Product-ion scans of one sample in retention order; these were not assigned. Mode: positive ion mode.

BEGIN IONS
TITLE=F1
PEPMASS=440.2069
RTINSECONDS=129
337.174 35
272.141 19
267.094 13
266.095 56
238.098 12
183.047 24
169.101 100
167.050 10
155.047 14
130.008 9
127.047 12
102.010 11
83.997 9
70.013 53
END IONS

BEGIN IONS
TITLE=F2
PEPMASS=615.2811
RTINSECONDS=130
615.281 24
373.198 22
369.166 22
351.154 9
318.115 10
284.143 12
256.145 7
248.093 11
247.089 100
240.112 14
209.066 10
171.045 17
150.024 10
129.064 14
END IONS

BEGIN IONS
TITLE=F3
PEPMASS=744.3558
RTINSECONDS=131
744.357 31
655.305 16
527.242 6
444.238 9
374.200 23
373.197 100
372.138 10
355.187 6
344.145 10
284.141 25
256.145 9
242.092 6
203.112 8
171.046 24
END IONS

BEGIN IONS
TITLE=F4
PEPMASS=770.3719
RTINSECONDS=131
770.372 53
585.302 29
584.300 100
528.246 23
527.244 66
428.170 36
398.194 21
343.185 26
341.168 76
313.171 32
244.108 38
242.092 69
187.079 46
155.048 20
END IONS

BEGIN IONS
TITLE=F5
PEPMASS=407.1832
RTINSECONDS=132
276.092 33
267.080 15
261.101 13
260.104 100
255.088 9
171.045 41
159.046 14
155.047 10
147.041 9
143.047 32
129.063 16
120.041 39
90.006 9
86.012 55
END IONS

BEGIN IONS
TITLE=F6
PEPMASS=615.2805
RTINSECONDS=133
615.281 31
373.197 29
369.164 22
351.153 11
284.143 15
258.088 11
248.093 13
247.089 100
240.113 15
229.131 15
209.066 12
171.045 25
150.024 10
129.064 12
END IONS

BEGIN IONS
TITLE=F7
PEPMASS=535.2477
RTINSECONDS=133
535.249 30
389.174 31
388.173 59
361.176 25
318.130 32
313.134 42
261.102 25
242.091 100
233.106 20
214.093 21
171.045 91
143.046 36
120.041 42
86.013 18
END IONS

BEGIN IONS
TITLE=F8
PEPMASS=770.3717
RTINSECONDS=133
770.376 67
767.340 30
585.309 41
584.304 100
527.244 94
499.248 32
428.172 54
343.184 32
341.168 69
313.169 52
244.108 47
242.091 62
187.080 52
171.044 32
END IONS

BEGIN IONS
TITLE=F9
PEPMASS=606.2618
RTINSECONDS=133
417.172 29
347.117 15
346.112 80
328.097 18
263.084 22
245.055 74
243.111 35
231.074 73
227.041 16
217.056 55
203.075 100
171.046 18
140.034 16
102.011 17
END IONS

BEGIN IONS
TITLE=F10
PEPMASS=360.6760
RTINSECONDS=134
251.125 15
235.095 15
226.093 27
199.044 14
181.030 11
176.087 24
166.030 15
163.043 62
156.042 23
129.064 93
116.030 88
110.029 100
104.990 29
70.013 11
END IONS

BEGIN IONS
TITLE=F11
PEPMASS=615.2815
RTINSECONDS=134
615.281 28
373.197 15
369.166 20
351.154 12
284.142 10
248.093 12
247.089 100
240.112 17
222.100 7
209.067 9
181.067 9
171.046 15
150.023 12
129.064 17
END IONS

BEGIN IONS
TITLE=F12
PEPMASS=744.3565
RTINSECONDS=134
744.357 24
655.303 13
444.238 6
374.200 20
373.197 100
372.141 13
344.143 8
285.146 5
284.141 26
256.144 12
203.112 8
171.045 19
155.046 6
86.050 5
END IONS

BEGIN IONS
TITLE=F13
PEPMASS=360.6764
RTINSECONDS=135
289.143 15
226.100 19
215.115 15
197.101 16
181.031 14
176.088 28
166.030 14
163.043 43
129.064 73
116.029 67
110.029 100
104.990 24
86.048 19
84.032 30
END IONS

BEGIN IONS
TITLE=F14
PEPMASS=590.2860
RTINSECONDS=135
590.289 51
568.309 42
518.760 59
518.259 96
511.282 55
414.225 40
371.146 41
284.106 82
242.093 51
227.078 100
199.080 56
187.078 36
155.048 38
70.014 35
END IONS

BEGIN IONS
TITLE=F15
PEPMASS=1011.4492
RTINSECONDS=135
1011.445 100
885.394 6
884.390 18
883.388 33
786.335 9
769.329 14
768.321 43
640.257 15
582.257 6
545.218 8
467.219 9
454.187 8
339.152 6
244.106 13
END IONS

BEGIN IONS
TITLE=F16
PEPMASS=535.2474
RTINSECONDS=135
535.247 33
389.175 37
388.173 59
318.128 40
313.137 38
261.106 23
243.095 21
242.092 100
233.105 25
171.045 76
147.042 22
129.064 20
120.040 31
86.012 31
END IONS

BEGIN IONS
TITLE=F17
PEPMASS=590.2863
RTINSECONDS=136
590.285 41
568.307 34
518.756 53
518.256 100
511.283 42
371.145 28
343.146 28
284.105 56
242.092 42
227.080 76
199.080 60
155.048 36
127.048 31
70.013 39
END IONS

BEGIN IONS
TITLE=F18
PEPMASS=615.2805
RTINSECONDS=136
615.280 25
373.200 6
369.167 16
351.153 12
318.115 7
260.103 10
248.093 12
247.090 100
240.112 14
222.097 6
209.068 6
171.046 9
150.023 11
129.063 14
END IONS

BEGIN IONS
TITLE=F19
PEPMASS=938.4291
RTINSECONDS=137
938.430 100
920.421 6
754.369 8
753.364 33
752.361 91
639.305 6
606.286 5
583.291 16
582.288 45
485.231 11
454.184 8
438.195 7
318.113 5
171.045 6
END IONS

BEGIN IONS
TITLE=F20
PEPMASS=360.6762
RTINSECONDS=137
337.137 19
253.105 19
226.095 22
215.113 75
197.101 42
176.087 25
163.043 39
129.064 100
116.029 70
110.029 96
104.990 22
86.050 22
84.033 28
83.997 28
END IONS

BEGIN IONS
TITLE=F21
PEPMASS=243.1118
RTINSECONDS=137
200.989 6
197.097 8
185.964 6
179.009 6
152.974 9
136.996 5
134.959 15
132.062 7
118.977 12
116.946 26
110.029 6
98.931 46
86.049 65
83.996 100
END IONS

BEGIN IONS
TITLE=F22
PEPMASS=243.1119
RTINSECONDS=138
197.100 22
185.965 6
179.013 4
152.973 10
141.066 4
134.959 14
132.062 5
129.027 8
116.945 17
100.964 6
98.931 42
86.049 81
83.996 100
69.020 4
END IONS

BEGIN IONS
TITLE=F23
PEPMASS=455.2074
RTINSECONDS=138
270.125 3
241.060 4
216.117 13
215.114 100
213.062 7
195.049 6
173.060 4
169.101 6
167.051 6
155.048 3
129.027 3
102.010 3
83.996 6
70.013 12
END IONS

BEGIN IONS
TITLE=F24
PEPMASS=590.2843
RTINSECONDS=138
568.306 55
518.754 68
518.257 86
511.284 58
388.174 76
332.129 100
284.107 77
242.092 92
227.078 92
215.115 64
199.080 73
155.048 66
127.049 50
70.012 62
END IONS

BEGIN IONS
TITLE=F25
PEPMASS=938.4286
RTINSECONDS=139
938.431 100
753.363 32
752.361 79
698.339 12
583.290 16
582.290 38
485.228 10
477.193 10
455.208 14
454.184 10
442.222 12
438.192 13
215.115 21
189.059 18
END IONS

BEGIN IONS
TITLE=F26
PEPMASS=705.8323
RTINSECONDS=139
644.288 21
477.194 26
454.187 20
343.149 29
300.105 28
287.127 33
286.121 100
268.111 23
244.107 30
215.113 66
189.058 70
187.080 71
155.047 48
129.062 27
END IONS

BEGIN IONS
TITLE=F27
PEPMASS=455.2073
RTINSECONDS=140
292.111 2
241.059 4
216.117 12
215.114 100
213.062 6
209.065 2
195.049 8
169.102 7
167.050 8
102.011 3
83.997 6
70.013 13
END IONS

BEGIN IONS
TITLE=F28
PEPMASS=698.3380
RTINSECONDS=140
698.339 100
586.254 10
585.250 39
472.199 25
416.178 13
415.174 60
381.204 9
318.115 25
268.110 13
215.114 31
199.116 8
171.045 19
155.047 20
127.048 15
END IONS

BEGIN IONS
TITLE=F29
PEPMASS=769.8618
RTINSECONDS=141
769.867 44
706.828 27
706.331 32
705.825 39
477.189 18
455.206 33
442.220 20
414.193 17
274.122 34
256.107 14
244.108 17
217.093 58
215.113 100
155.047 22
END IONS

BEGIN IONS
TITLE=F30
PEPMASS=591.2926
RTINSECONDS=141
591.292 46
424.709 23
388.173 58
333.137 18
332.131 100
313.135 23
251.129 27
242.092 24
235.069 40
223.131 39
215.114 25
185.063 20
171.045 20
110.029 31
END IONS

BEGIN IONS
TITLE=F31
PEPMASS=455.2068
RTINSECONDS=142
292.112 3
241.061 4
216.117 12
215.114 100
213.062 7
195.048 8
173.062 2
169.102 9
167.050 10
129.028 2
102.011 5
83.996 7
70.013 16
END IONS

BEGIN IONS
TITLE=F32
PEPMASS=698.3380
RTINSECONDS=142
698.337 100
586.253 15
585.250 43
472.198 23
416.177 15
415.174 72
381.201 9
318.115 24
268.109 12
227.115 9
215.114 13
171.045 17
155.048 23
127.047 16
END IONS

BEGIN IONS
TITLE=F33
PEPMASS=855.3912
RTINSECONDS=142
855.391 100
669.324 23
571.251 18
570.251 60
569.275 12
568.271 37
514.231 14
513.226 51
511.246 30
483.249 11
345.127 29
288.101 29
215.113 21
155.047 12
END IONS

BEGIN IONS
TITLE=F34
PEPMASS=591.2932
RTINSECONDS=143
591.294 17
446.196 14
424.708 11
389.176 18
388.172 100
332.132 44
313.136 33
251.128 13
242.091 52
223.131 16
185.063 11
171.044 27
110.029 14
70.014 11
END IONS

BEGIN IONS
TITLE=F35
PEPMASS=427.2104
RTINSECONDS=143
216.117 15
215.114 100
185.063 6
173.061 7
171.045 4
169.103 8
167.050 4
157.063 4
155.049 4
140.034 15
129.063 10
116.029 6
86.049 5
70.013 26
END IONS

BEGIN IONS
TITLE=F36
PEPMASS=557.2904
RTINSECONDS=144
401.194 16
313.171 4
303.121 9
302.119 56
284.106 7
256.144 5
246.094 12
245.091 100
157.064 20
155.048 33
129.064 18
127.048 21
72.029 6
70.013 7
END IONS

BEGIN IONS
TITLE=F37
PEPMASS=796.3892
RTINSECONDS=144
796.389 64
640.295 10
610.285 13
512.249 11
511.247 37
455.225 21
454.223 100
440.207 14
357.165 19
343.149 7
268.110 10
187.079 10
157.064 8
155.047 11
END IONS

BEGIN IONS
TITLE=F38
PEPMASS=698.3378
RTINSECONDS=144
698.337 100
585.250 41
472.200 27
416.177 15
415.174 75
318.116 32
268.109 11
227.115 12
215.114 63
189.058 21
171.045 38
155.047 33
127.049 17
86.013 14
END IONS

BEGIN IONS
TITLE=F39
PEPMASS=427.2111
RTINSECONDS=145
216.115 9
215.113 100
173.059 13
169.103 16
156.043 8
155.047 10
141.033 8
140.035 13
129.063 18
127.048 11
116.031 10
86.049 9
83.997 9
70.014 21
END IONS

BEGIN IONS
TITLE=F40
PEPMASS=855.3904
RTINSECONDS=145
855.392 100
853.419 36
614.307 30
571.252 30
570.250 65
568.274 34
513.226 74
511.246 44
454.222 35
345.127 29
288.099 31
226.096 29
215.113 58
155.046 34
END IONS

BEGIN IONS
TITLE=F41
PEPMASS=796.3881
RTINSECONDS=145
796.389 58
640.297 8
610.281 15
512.250 8
511.246 36
455.226 28
454.223 100
440.206 13
412.208 8
357.164 19
268.110 10
187.079 14
157.064 8
155.048 15
END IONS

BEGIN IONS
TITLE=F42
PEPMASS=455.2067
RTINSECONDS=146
216.116 13
215.114 100
213.062 10
195.049 9
189.058 26
173.061 9
169.102 8
167.049 9
155.047 8
127.048 13
102.012 10
86.048 12
83.996 9
70.013 27
END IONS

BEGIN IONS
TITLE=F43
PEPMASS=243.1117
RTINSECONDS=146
200.989 4
197.101 13
182.977 3
152.972 6
139.965 3
134.958 5
132.064 23
129.024 3
116.945 19
98.931 27
87.051 5
86.049 88
84.999 4
83.996 100
END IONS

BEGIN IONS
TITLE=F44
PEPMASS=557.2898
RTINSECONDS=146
401.194 15
303.120 12
302.118 49
284.105 6
246.094 11
245.091 100
199.079 6
171.046 6
157.063 16
155.048 33
129.064 22
127.048 20
86.049 7
70.013 6
END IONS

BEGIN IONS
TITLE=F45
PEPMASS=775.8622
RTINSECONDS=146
775.860 75
773.811 34
773.360 30
773.298 40
772.797 25
683.313 25
531.276 38
456.234 41
385.198 43
288.136 28
286.123 42
244.107 50
187.079 100
155.048 44
END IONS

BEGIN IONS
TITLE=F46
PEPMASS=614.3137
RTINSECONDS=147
458.219 20
360.147 17
359.144 84
303.120 15
302.118 100
284.105 47
227.080 23
189.058 16
171.045 19
157.065 22
155.048 74
129.063 30
127.047 37
70.013 20
END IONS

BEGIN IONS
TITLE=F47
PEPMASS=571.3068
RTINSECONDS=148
342.190 2
329.168 6
244.115 4
243.112 22
231.093 12
230.090 100
225.099 2
216.117 5
215.114 38
213.061 10
197.101 6
133.023 6
70.013 5
END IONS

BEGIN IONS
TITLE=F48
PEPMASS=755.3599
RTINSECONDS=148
755.362 15
586.254 31
585.250 100
416.177 17
415.173 77
410.230 6
399.177 6
318.115 13
300.102 8
268.109 8
244.107 6
187.079 10
171.046 17
155.047 9
END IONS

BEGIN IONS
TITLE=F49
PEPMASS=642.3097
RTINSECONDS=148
457.242 26
456.238 100
381.203 18
354.207 6
353.205 25
343.184 10
287.163 8
286.158 49
268.147 8
268.111 14
211.119 13
183.120 11
171.045 27
155.048 13
END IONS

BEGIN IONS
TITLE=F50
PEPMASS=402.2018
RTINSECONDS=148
345.170 21
317.081 25
299.075 19
288.141 44
283.121 23
244.107 47
231.074 38
217.093 100
199.080 23
129.064 83
116.029 24
86.048 50
84.033 38
70.014 43
END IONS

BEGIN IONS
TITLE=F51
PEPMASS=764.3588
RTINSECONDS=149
764.364 15
692.833 9
692.332 10
644.286 8
565.224 9
399.179 10
300.103 14
286.121 10
261.107 11
260.104 100
244.107 9
187.079 14
171.044 10
155.049 6
END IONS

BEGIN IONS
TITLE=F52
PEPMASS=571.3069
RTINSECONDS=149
329.166 6
244.114 3
243.112 24
231.093 11
230.090 100
225.100 3
216.117 5
215.114 49
213.062 12
197.101 6
133.023 6
70.013 6
END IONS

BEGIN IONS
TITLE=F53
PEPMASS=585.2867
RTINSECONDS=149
400.217 21
399.214 98
353.206 6
287.161 4
286.158 29
286.122 7
268.110 8
230.134 14
229.131 100
171.045 18
159.043 6
155.048 12
143.046 5
127.048 6
END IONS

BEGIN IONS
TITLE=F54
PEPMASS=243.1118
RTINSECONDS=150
200.990 13
157.981 7
152.973 17
152.074 7
136.991 10
134.958 20
132.067 13
116.945 36
110.026 9
98.930 41
86.049 59
84.033 8
83.997 100
71.902 7
END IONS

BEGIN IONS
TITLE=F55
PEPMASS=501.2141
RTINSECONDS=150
260.079 12
259.073 75
241.060 81
231.074 31
225.100 15
197.101 100
189.058 16
155.047 39
148.025 51
130.012 47
127.048 23
102.011 56
86.049 26
83.997 41
END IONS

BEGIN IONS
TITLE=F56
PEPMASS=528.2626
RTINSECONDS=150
399.213 18
286.158 52
270.125 18
240.148 15
230.134 12
229.131 100
225.062 38
215.078 12
201.096 11
171.045 33
155.048 55
127.048 41
86.012 16
70.013 12
END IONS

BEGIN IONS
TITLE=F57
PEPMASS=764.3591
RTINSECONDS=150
764.369 29
683.322 10
565.225 11
523.199 10
318.122 11
300.103 10
286.120 15
261.109 14
260.105 100
244.107 15
242.092 9
187.078 17
171.045 22
155.049 12
END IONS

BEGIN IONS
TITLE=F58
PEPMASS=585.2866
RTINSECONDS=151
400.217 16
399.215 83
318.115 38
286.158 28
286.122 24
268.110 14
230.134 12
229.131 100
211.082 12
189.058 28
171.045 27
155.047 15
143.046 9
86.012 12
END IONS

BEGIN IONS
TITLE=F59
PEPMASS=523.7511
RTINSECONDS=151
314.156 7
286.158 8
244.105 8
244.071 14
231.073 6
229.130 9
218.095 12
217.093 100
155.048 8
133.023 10
129.064 8
110.030 10
86.050 7
70.013 11
END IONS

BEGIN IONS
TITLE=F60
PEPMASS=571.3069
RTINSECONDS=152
329.167 7
284.105 12
266.096 6
243.113 29
231.093 8
230.090 100
227.079 16
216.117 7
215.114 47
213.061 10
197.101 10
171.046 9
155.048 7
70.013 11
END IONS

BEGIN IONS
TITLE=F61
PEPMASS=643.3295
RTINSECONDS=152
643.331 37
456.239 43
428.243 42
397.198 41
369.201 33
357.164 21
343.148 45
327.152 21
286.121 33
284.106 94
260.104 34
212.077 20
189.058 100
187.043 34
END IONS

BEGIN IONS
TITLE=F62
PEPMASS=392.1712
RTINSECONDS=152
263.119 33
246.095 14
245.091 100
209.067 24
182.067 8
181.068 44
166.053 16
136.037 8
129.065 7
120.041 56
110.030 8
102.013 7
83.996 13
70.013 35
END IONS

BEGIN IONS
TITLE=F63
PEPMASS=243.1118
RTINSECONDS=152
200.991 11
155.940 5
152.971 10
139.966 10
134.959 22
132.064 16
122.031 5
118.978 8
116.944 39
98.932 55
96.000 5
86.049 51
83.996 100
82.014 5
END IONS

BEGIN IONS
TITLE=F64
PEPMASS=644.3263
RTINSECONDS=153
456.238 36
428.242 39
357.165 18
354.190 16
343.147 52
327.152 18
286.121 21
284.106 17
260.104 30
255.113 24
212.077 24
189.058 100
187.042 42
159.043 16
END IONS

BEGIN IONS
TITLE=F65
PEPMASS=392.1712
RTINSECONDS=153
281.056 11
263.120 22
246.096 16
245.092 100
217.110 9
209.065 25
181.068 37
166.055 10
148.989 16
132.064 9
120.041 72
86.049 10
83.996 16
70.014 39
END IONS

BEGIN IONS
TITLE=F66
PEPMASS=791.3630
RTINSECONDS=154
791.362 100
628.295 35
477.189 40
455.208 30
449.162 17
357.126 19
286.086 27
272.141 21
249.100 16
244.106 28
229.093 26
215.114 30
171.046 16
155.047 21
END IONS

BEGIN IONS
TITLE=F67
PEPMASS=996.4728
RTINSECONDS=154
996.473 100
697.320 22
641.304 14
640.296 46
547.246 35
543.243 13
541.295 15
525.263 35
477.191 12
455.208 20
373.164 13
244.107 64
229.095 15
189.059 11
END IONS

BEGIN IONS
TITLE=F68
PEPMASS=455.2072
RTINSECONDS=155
338.122 11
230.098 6
229.095 43
210.069 5
209.066 47
184.085 6
183.083 55
182.070 10
181.067 100
118.046 14
102.011 30
83.996 24
72.029 5
70.013 20
END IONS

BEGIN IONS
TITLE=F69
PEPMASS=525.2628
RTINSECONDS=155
286.159 4
245.110 11
244.107 100
229.130 9
227.079 14
225.064 3
171.045 4
155.048 6
147.041 34
130.012 5
127.047 4
110.029 7
86.049 8
70.012 7
END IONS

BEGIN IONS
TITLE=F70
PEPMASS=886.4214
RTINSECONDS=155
886.423 27
884.462 25
883.459 46
671.343 46
670.344 100
653.314 22
641.334 16
640.330 31
585.311 13
584.302 34
541.256 17
437.234 14
341.169 21
324.141 26
END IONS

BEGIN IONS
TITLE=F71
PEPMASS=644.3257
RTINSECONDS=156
456.238 34
428.243 43
343.150 67
327.153 40
286.122 25
260.104 23
255.113 21
212.076 70
189.058 100
187.044 40
171.045 34
159.045 21
155.047 21
86.048 26
END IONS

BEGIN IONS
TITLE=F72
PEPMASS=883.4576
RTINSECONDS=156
883.460 55
697.356 11
671.338 31
670.343 100
653.315 21
641.338 15
640.331 40
585.313 21
584.304 41
541.259 15
437.230 21
341.170 27
324.142 21
242.090 16
END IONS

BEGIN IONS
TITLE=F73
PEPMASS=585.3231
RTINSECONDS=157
585.324 60
486.251 21
473.238 16
472.235 61
468.239 19
455.207 16
357.164 23
355.149 37
339.189 25
226.095 100
211.119 20
198.096 29
183.120 23
70.013 17
END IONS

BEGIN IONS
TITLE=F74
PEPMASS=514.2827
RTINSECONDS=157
514.283 31
415.210 57
383.183 15
369.203 17
285.108 16
284.107 100
256.109 19
243.111 21
197.101 19
187.043 14
159.043 13
155.048 78
127.048 20
70.014 20
END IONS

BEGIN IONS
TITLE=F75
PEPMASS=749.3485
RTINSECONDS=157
749.351 100
660.302 13
603.280 13
602.277 35
513.225 13
504.204 17
389.172 17
361.172 15
357.128 23
318.128 16
261.103 13
242.092 22
233.105 12
171.045 12
END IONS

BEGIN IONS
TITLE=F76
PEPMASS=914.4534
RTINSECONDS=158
914.455 95
700.346 8
699.342 33
698.338 100
680.331 10
671.350 13
670.339 22
586.255 15
585.319 12
585.250 39
456.205 15
355.147 10
350.165 14
129.066 10
END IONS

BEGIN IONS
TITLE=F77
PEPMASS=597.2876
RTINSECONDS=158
369.129 17
241.061 16
230.135 13
229.131 100
209.066 10
189.056 8
183.120 12
171.045 11
155.049 12
127.048 8
101.027 12
86.013 8
83.997 10
70.012 10
END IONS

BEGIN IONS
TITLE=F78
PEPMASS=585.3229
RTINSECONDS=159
585.323 57
486.251 25
473.236 14
472.235 52
357.164 18
355.149 30
339.190 30
226.095 100
211.119 18
198.096 26
197.100 18
183.120 18
171.045 17
70.013 19
END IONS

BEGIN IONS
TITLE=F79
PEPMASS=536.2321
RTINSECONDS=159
351.161 28
350.159 100
332.146 9
302.084 10
280.990 9
254.100 9
253.097 59
187.043 9
185.063 90
166.055 15
159.042 35
157.063 55
155.049 8
70.014 31
END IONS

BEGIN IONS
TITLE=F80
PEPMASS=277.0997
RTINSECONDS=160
211.120 14
183.119 14
169.102 7
166.055 10
152.973 5
147.041 6
134.961 6
121.044 7
120.041 100
116.946 9
98.931 15
86.049 8
83.996 18
70.013 16
END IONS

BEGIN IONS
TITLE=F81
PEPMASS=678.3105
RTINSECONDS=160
678.311 100
532.241 17
531.238 77
504.206 22
389.171 19
361.171 26
357.129 48
318.130 30
290.117 21
261.102 26
242.091 48
233.105 17
171.045 32
120.041 17
END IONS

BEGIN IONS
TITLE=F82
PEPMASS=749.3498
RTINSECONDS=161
749.349 100
660.298 17
632.303 16
603.284 11
602.277 35
504.205 19
485.229 12
414.153 14
389.172 12
361.175 14
357.128 29
261.103 13
242.092 25
171.045 11
END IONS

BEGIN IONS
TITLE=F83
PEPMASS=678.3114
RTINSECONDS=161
678.312 100
532.242 20
531.238 66
504.203 18
389.171 19
361.173 20
357.128 33
318.129 28
290.119 19
261.104 18
242.091 41
233.104 22
171.045 33
120.041 19
END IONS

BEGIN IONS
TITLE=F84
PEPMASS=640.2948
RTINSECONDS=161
637.282 10
585.248 19
496.759 22
421.200 12
415.174 18
351.163 21
350.159 100
318.114 15
288.102 18
253.098 16
217.056 22
185.063 22
171.045 10
157.063 10
END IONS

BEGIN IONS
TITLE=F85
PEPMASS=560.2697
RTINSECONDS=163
560.269 10
489.230 3
393.176 2
392.172 8
316.151 8
298.138 3
246.095 13
245.092 100
217.109 7
170.069 4
169.066 37
141.066 23
120.040 13
70.013 6
END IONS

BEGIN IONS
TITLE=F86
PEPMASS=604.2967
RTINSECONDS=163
509.254 33
508.752 62
415.228 22
414.225 100
371.184 15
301.171 19
286.086 59
244.143 39
187.043 18
171.045 36
159.044 40
143.046 24
141.030 18
86.013 28
END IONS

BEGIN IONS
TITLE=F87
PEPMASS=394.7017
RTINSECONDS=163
372.231 27
371.228 80
286.133 100
269.105 29
258.137 39
243.113 33
241.108 54
197.101 51
132.063 62
120.040 23
112.045 21
102.011 52
86.048 62
83.997 39
END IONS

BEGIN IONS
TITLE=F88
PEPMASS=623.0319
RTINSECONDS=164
623.033 100
558.014 29
541.007 9
540.003 89
477.984 29
475.988 16
457.976 5
455.980 14
415.963 12
413.969 9
393.961 17
351.947 7
331.939 8
289.926 6
END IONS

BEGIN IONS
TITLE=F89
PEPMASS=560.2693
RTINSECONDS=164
560.270 10
489.228 3
392.171 10
316.150 8
298.137 3
246.094 13
245.092 100
217.108 7
170.069 4
169.066 40
142.070 3
141.066 29
120.041 13
70.014 9
END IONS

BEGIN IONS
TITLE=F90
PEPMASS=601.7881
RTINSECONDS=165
509.757 16
509.255 54
508.753 100
415.228 12
414.225 52
371.182 10
286.086 32
244.144 13
187.042 15
171.046 14
159.043 34
143.046 14
141.030 13
86.012 16
END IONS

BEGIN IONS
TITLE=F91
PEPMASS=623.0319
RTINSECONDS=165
623.033 100
558.015 30
541.006 9
540.003 92
477.983 32
475.987 18
455.980 16
415.962 13
413.966 12
393.961 21
353.943 6
351.947 7
331.941 9
289.926 6
END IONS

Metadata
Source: Pseudomonas fluorescens
Acquired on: impact HD
Medium: DSMZ medium 514
Setting: growth temperature 28 C
Extract: water
Strain: DSM 106121
Project: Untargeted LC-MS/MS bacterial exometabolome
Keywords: Natural products
Accession: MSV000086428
